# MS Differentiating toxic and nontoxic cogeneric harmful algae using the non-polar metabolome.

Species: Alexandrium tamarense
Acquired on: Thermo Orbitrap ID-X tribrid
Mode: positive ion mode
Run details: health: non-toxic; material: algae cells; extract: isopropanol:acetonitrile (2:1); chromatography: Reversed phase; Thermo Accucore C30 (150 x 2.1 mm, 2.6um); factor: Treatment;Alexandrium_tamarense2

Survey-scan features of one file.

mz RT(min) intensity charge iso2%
545.457 7.89 1.1e6 - -
885.765 7.89 8.8e5 - -
1625.372 7.89 6.7e5 - -
1771.475 7.90 5.1e6 1 -
922.786 7.90 4.1e6 - -
573.488 7.90 1.2e6 - -
1650.383 7.90 1.2e6 - -
901.805 7.90 8.9e5 - -
859.750 7.90 8.4e5 - -
860.771 7.90 8.0e5 - -
935.781 7.90 6.9e5 - -
1700.399 7.91 2.2e6 1 59
1643.414 7.91 1.4e6 1 -
523.472 7.91 1.3e6 1 -
1796.478 7.91 7.7e5 - -
926.781 7.92 2.5e6 1 30
874.786 7.92 2.3e6 1 -
1674.384 7.92 1.4e6 1 69
1750.415 7.92 1.3e6 1 75
549.488 7.92 1.1e6 - -
1693.429 7.92 1.0e6 1 -
1624.369 7.92 7.7e5 - -
856.739 7.93 3.0e6 - -
924.802 7.93 1.8e6 1 -
950.814 7.93 1.5e6 1 -
1486.108 7.93 1.5e6 1 64
1724.399 7.93 1.2e6 1 71
909.766 7.93 8.7e5 - -
1776.430 7.93 6.9e5 1 -
889.668 7.93 6.3e5 - -
780.708 7.93 3.0e6 1 -
1475.200 7.93 2.2e6 1 61
371.316 7.93 1.9e6 - -
1501.215 7.93 1.5e6 1 57
595.472 7.93 7.9e5 - -
1723.467 7.94 4.7e6 - -
1748.474 7.94 3.9e6 1 -
1753.430 7.94 8.8e5 - -
1574.160 7.94 7.3e5 - -
1783.506 7.94 6.4e5 - -
1648.447 7.95 4.9e6 1 73
875.710 7.95 4.6e6 - -
1646.447 7.95 2.9e6 - -
173.449 7.95 1.6e6 - -
754.692 7.95 1.4e6 1 -
1674.454 7.95 1.3e6 - -
1023.821 7.95 1.3e6 - -
1803.451 7.95 8.3e5 - -
1067.883 7.95 7.1e5 - -
1773.485 7.96 5.1e6 1 63
764.749 7.96 4.6e6 1 21
790.765 7.96 4.0e6 1 20
877.869 7.96 2.5e6 1 -
851.854 7.96 2.3e6 1 -
1797.491 7.96 2.2e6 1 -
1164.908 7.96 1.9e6 - -
977.836 7.96 1.4e6 - -
865.870 7.96 1.4e6 1 -
874.767 7.96 1.3e6 - -
1112.885 7.96 1.2e6 1 -
1024.869 7.96 1.2e6 - -
536.438 7.96 1.0e6 - -
1098.848 7.96 7.9e5 1 -
1002.848 7.96 6.2e5 - -
1066.880 7.96 5.9e5 - -
1174.880 7.97 3.3e6 1 44
949.795 7.97 3.1e6 - -
1000.869 7.97 2.1e6 1 29
891.886 7.97 1.5e6 1 -
1025.873 7.97 1.3e6 - -
975.741 7.97 1.1e6 - -
1778.443 7.97 9.8e5 1 -
975.821 7.97 9.6e5 - -
999.813 7.97 9.0e5 - -
575.503 7.97 8.1e5 - -
686.612 7.97 8.0e5 - -
941.699 7.97 6.3e5 1 -
1016.864 7.98 4.8e6 1 30
1823.506 7.98 3.8e6 1 90
1849.520 7.98 1.5e6 1 80
962.817 7.98 8.6e5 - -
1038.885 7.98 7.6e5 1 -
1834.529 7.98 6.4e5 - -
1873.522 7.98 5.9e5 1 -
1030.880 7.99 3.0e6 1 28
951.741 7.99 2.0e6 1 -
976.833 7.99 2.0e6 - -
1054.880 7.99 1.6e6 1 30
806.724 7.99 1.6e6 - -
854.760 7.99 1.2e6 1 -
1828.461 7.99 9.0e5 1 100
1165.914 7.99 8.0e5 - -
338.342 7.99 7.2e5 - -
1167.856 7.99 6.0e5 - -
1162.901 8.00 4.4e6 1 -
478.389 8.00 3.3e6 - -
1040.864 8.00 2.1e6 1 32
932.770 8.00 1.9e6 1 -
1186.901 8.00 1.9e6 1 -
974.817 8.00 1.1e6 - -
976.745 8.00 7.1e5 - -
948.803 8.01 2.0e6 - -
1014.848 8.01 7.1e5 1 -
1138.901 8.02 3.6e6 1 43
1780.453 8.02 7.9e5 1 -
902.760 8.02 7.5e5 1 -
898.786 8.03 3.0e6 1 -
943.697 8.03 7.9e5 1 -
807.727 8.03 7.9e5 1 -
1723.471 8.04 4.4e6 1 79
980.864 8.04 2.8e6 1 -
1749.485 8.04 2.0e6 1 48
1600.177 8.04 2.0e6 1 65
901.725 8.04 1.4e6 - -
1728.430 8.04 1.2e6 1 70
479.392 8.04 1.1e6 - -
1702.416 8.04 9.8e5 1 90
966.848 8.04 4.8e6 1 -
1697.460 8.04 4.7e6 1 65
849.695 8.04 4.4e6 1 21
934.786 8.04 1.4e6 1 -
972.801 8.05 4.3e6 1 -
1671.444 8.05 1.7e6 1 -
911.747 8.05 1.2e6 1 -
934.823 8.05 6.3e5 1 -
976.869 8.06 4.7e6 1 19
964.833 8.06 4.6e6 1 -
858.755 8.06 2.8e6 1 29
990.885 8.06 2.5e6 1 32
852.765 8.06 2.4e6 1 14
1190.924 8.06 1.8e6 - -
1809.527 8.06 1.7e6 1 51
1500.124 8.06 1.6e6 1 59
1048.833 8.06 1.6e6 - -
1783.512 8.06 1.1e6 1 98
1270.974 8.06 7.6e5 1 -
1759.512 8.06 7.2e5 1 -
1588.481 8.06 7.1e5 1 -
1284.989 8.06 7.1e5 1 -
908.770 8.07 5.0e6 1 25
1040.901 8.07 4.2e6 1 35
1621.428 8.07 2.8e6 1 76
1647.444 8.07 2.2e6 1 -
1720.466 8.07 1.9e6 1 -
961.762 8.07 1.4e6 1 25
899.710 8.07 1.3e6 1 -
1860.546 8.07 8.6e5 1 -
1626.385 8.07 8.3e5 1 -
1652.399 8.07 7.9e5 1 -
984.838 8.08 1.6e6 1 -
1683.481 8.08 8.7e5 1 -
826.750 8.08 6.8e5 1 -
822.737 8.08 6.6e5 - -
822.755 8.09 5.1e6 1 28
1733.496 8.09 2.9e6 1 46
1164.916 8.09 2.8e6 1 37
978.848 8.09 2.5e6 1 -
1673.454 8.09 1.7e6 - -
549.488 8.09 1.6e6 1 -
495.441 8.09 1.2e6 1 -
1726.463 8.09 1.1e6 - -
808.754 8.09 1.1e6 1 -
1595.413 8.09 9.1e5 1 -
724.660 8.09 8.2e5 1 -
1502.353 8.09 7.0e5 - -
1658.467 8.09 6.7e5 1 -
922.843 8.09 6.3e5 - -
1188.916 8.10 5.5e6 1 -
832.739 8.10 4.3e6 1 17
773.663 8.10 3.5e6 1 -
771.718 8.10 2.8e6 - -
1519.382 8.10 2.4e6 1 44
850.786 8.10 2.0e6 1 -
707.634 8.10 1.6e6 1 -
523.472 8.10 1.2e6 1 -
1707.480 8.10 9.4e5 1 71
836.770 8.10 7.5e5 1 -
835.750 8.10 6.9e5 1 -
1158.984 8.10 6.5e5 1 -
1185.000 8.10 6.1e5 1 -
925.794 8.10 6.0e5 - -
1576.368 8.11 1.7e6 1 58
1550.353 8.11 1.5e6 1 75
1086.870 8.11 6.2e5 1 -
1525.341 8.11 5.9e5 - -
854.760 8.13 2.8e6 1 34
1674.462 8.13 1.7e6 - -
1597.428 8.13 1.5e6 1 76
1482.272 8.13 1.4e6 1 47
1456.257 8.13 1.2e6 1 -
878.781 8.13 6.5e5 - -
1477.317 8.14 4.6e6 1 45
1451.301 8.14 3.3e6 1 49
944.770 8.14 1.6e6 - -
928.775 8.14 7.4e5 1 -
980.864 8.15 3.8e6 - -
772.702 8.15 2.8e6 - -
741.654 8.15 1.5e6 1 -
786.717 8.15 1.5e6 1 -
925.805 8.15 1.0e6 1 -
1538.357 8.15 6.6e5 - -
893.828 8.15 6.2e5 - -
704.640 8.15 6.1e5 - -
1529.348 8.16 5.0e6 1 64
1579.364 8.16 3.8e6 1 63
727.638 8.16 3.6e6 1 14
1024.833 8.16 1.7e6 1 25
1624.447 8.16 1.6e6 1 -
1649.458 8.16 1.5e6 1 71
1068.895 8.16 1.3e6 1 -
742.675 8.16 1.3e6 - -
982.871 8.16 1.2e6 - -
726.643 8.16 1.1e6 1 -
1554.352 8.16 2.8e6 - -
901.726 8.16 2.2e6 - -
1700.478 8.16 1.7e6 - -
1553.348 8.16 1.7e6 - -
1090.904 8.16 1.3e6 1 -
1132.927 8.16 1.2e6 1 36
1584.319 8.16 1.1e6 1 69
924.802 8.16 1.1e6 - -
1082.911 8.16 7.9e5 1 -
1558.304 8.16 6.6e5 1 -
876.802 8.16 6.4e5 1 -
1852.541 8.16 6.2e5 - -
756.690 8.17 4.3e6 1 -
773.705 8.17 1.8e6 - -
1118.911 8.17 1.5e6 1 -
1534.303 8.17 1.2e6 1 62
1310.035 8.17 7.4e5 - -
1731.426 8.17 7.0e5 1 -
1003.773 8.17 6.0e5 - -
1508.288 8.18 1.8e6 1 65
704.630 8.18 1.6e6 - -
932.807 8.18 9.3e5 1 -
1190.932 8.19 3.9e6 1 35
982.822 8.19 3.5e6 1 24
825.694 8.19 2.6e6 1 23
1141.920 8.19 2.3e6 1 -
934.786 8.19 1.5e6 1 -
894.812 8.19 1.5e6 1 -
707.589 8.19 1.4e6 - -
849.774 8.19 8.8e5 - -
743.678 8.19 6.9e5 - -
1088.885 8.20 2.6e6 1 -
1214.932 8.20 2.1e6 1 -
1202.911 8.20 2.1e6 1 36
1114.901 8.20 2.0e6 - -
1053.788 8.20 1.5e6 1 -
884.770 8.20 1.1e6 1 -
1240.948 8.20 8.3e5 - -
958.822 8.21 3.3e6 1 30
1555.361 8.21 2.0e6 1 57
1560.317 8.21 8.9e5 1 -
1794.485 8.22 1.2e6 1 -
1064.885 8.22 8.4e5 1 -
802.729 8.22 7.3e5 - -
816.745 8.22 6.8e5 1 -
954.791 8.23 3.4e6 1 -
1733.464 8.23 9.9e5 1 -
968.865 8.23 8.7e5 - -
1606.383 8.23 8.6e5 - -
1706.446 8.23 6.1e5 1 -
928.833 8.24 2.0e6 1 -
904.776 8.24 1.6e6 1 -
914.817 8.24 1.1e6 1 -
1649.460 8.25 1.4e6 1 -
910.787 8.25 7.9e5 - -
1166.932 8.26 3.3e6 - -
1853.553 8.26 3.1e6 1 99
1832.493 8.26 1.1e6 - -
1711.511 8.26 9.1e5 1 -
1675.475 8.27 4.5e6 1 75
1018.880 8.27 4.2e6 1 26
978.848 8.27 2.6e6 1 -
929.748 8.27 1.7e6 - -
1033.899 8.27 1.6e6 - -
577.519 8.27 1.5e6 - -
1761.527 8.27 1.4e6 1 78
926.853 8.27 1.4e6 - -
1782.476 8.27 1.3e6 1 104
853.717 8.27 7.8e5 - -
913.797 8.27 7.4e5 - -
941.873 8.27 6.4e5 - -
173.449 8.27 2.3e6 - -
902.817 8.27 1.6e6 1 -
573.488 8.27 1.5e6 1 -
1775.507 8.28 4.8e6 1 -
1699.475 8.28 9.9e5 1 -
1737.520 8.28 9.7e5 - -
963.813 8.28 8.5e5 - -
1685.497 8.28 6.6e5 1 64
951.821 8.29 3.7e6 1 24
852.713 8.29 3.0e6 - -
927.856 8.29 1.3e6 - -
1756.462 8.29 1.2e6 1 -
1168.939 8.29 1.1e6 - -
938.816 8.29 9.9e5 - -
1735.513 8.29 9.7e5 - -
964.833 8.29 7.7e5 1 -
940.869 8.29 7.1e5 - -
1021.891 8.29 6.0e5 - -
851.710 8.30 3.0e6 - -
808.739 8.30 2.2e6 1 19
1833.497 8.30 1.5e6 1 -
551.503 8.30 1.3e6 - -
1731.450 8.30 1.1e6 1 -
943.715 8.30 9.1e5 1 -
1788.546 8.30 8.2e5 - -
940.833 8.30 7.3e5 - -
1832.556 8.30 6.8e5 - -
1216.948 8.31 4.7e6 - -
1736.517 8.31 1.8e6 - -
1806.477 8.31 1.6e6 1 80
906.789 8.31 6.3e5 - -
1152.895 8.32 5.0e6 1 31
959.825 8.32 1.6e6 - -
1008.838 8.32 1.6e6 1 38
782.723 8.32 1.1e6 - -
952.834 8.32 9.1e5 - -
1116.915 8.32 8.1e5 - -
1167.936 8.33 2.7e6 - -
1050.848 8.33 1.6e6 1 -
879.885 8.33 1.2e6 1 -
992.900 8.33 1.1e6 1 -
893.901 8.33 7.1e5 - -
1217.951 8.34 4.2e6 1 -
978.885 8.34 2.0e6 1 -
1092.908 8.34 8.3e5 - -
1221.903 8.34 7.7e5 1 36
1192.948 8.35 4.6e6 1 35
1032.895 8.35 2.4e6 - -
834.755 8.35 1.6e6 1 25
1044.896 8.35 1.4e6 1 22
1869.504 8.35 1.3e6 1 -
828.745 8.35 9.8e5 1 -
913.762 8.35 8.9e5 - -
1058.911 8.35 7.4e5 1 35
1034.902 8.35 7.2e5 1 -
1868.503 8.35 6.5e5 - -
1068.895 8.36 7.8e5 1 35
953.757 8.37 2.8e6 1 25
979.773 8.37 9.4e5 1 34
1082.911 8.37 6.7e5 1 -
1242.964 8.38 2.5e6 1 46
1091.904 8.38 2.4e6 - -
1003.772 8.38 1.5e6 1 -
1197.903 8.38 1.0e6 1 36
478.389 8.38 4.6e6 1 6
972.802 8.38 9.8e5 1 -
1115.904 8.39 1.5e6 - -
951.821 8.39 8.5e5 - -
1095.856 8.39 7.1e5 1 31
1090.901 8.40 2.8e6 - -
493.408 8.40 7.9e5 - -
413.266 8.40 7.2e5 - -
1144.939 8.40 7.1e5 - -
994.880 8.41 3.8e6 1 23
929.757 8.41 3.6e6 1 21
1008.895 8.41 2.9e6 1 24
1126.880 8.41 2.2e6 1 32
860.770 8.41 2.1e6 - -
968.864 8.41 2.0e6 1 29
903.741 8.41 1.5e6 1 18
952.833 8.41 1.4e6 1 -
982.880 8.41 1.2e6 1 33
1005.788 8.41 9.5e5 1 -
1070.911 8.41 7.6e5 1 39
1084.927 8.41 6.5e5 1 32
942.848 8.42 4.2e6 1 -
956.864 8.42 2.9e6 1 27
877.726 8.42 2.8e6 - -
953.873 8.42 6.0e5 - -
880.797 8.43 3.0e6 1 12
884.798 8.43 8.4e5 1 -
966.885 8.43 6.7e5 1 -
1755.535 8.43 6.4e5 1 -
1683.451 8.43 5.9e5 - -
1709.466 8.43 5.8e5 - -
1703.507 8.44 1.2e6 1 -
936.802 8.44 9.0e5 1 -
1729.521 8.45 1.0e6 1 -
876.802 8.46 3.5e6 - -
904.832 8.46 1.7e6 1 -
861.774 8.46 1.5e6 - -
1677.491 8.46 1.2e6 1 -
750.734 8.46 9.7e5 1 -
820.813 8.46 8.7e5 1 -
828.744 8.46 8.2e5 1 -
924.838 8.46 6.9e5 - -
1580.187 8.46 6.0e5 1 47
1658.446 8.47 2.9e6 1 71
878.817 8.47 2.5e6 - -
549.488 8.47 2.2e6 1 -
910.786 8.47 1.8e6 1 -
804.744 8.47 1.6e6 1 28
577.519 8.47 1.2e6 - -
1632.431 8.48 5.0e6 1 55
863.781 8.48 1.2e6 1 -
578.522 8.48 9.5e5 - -
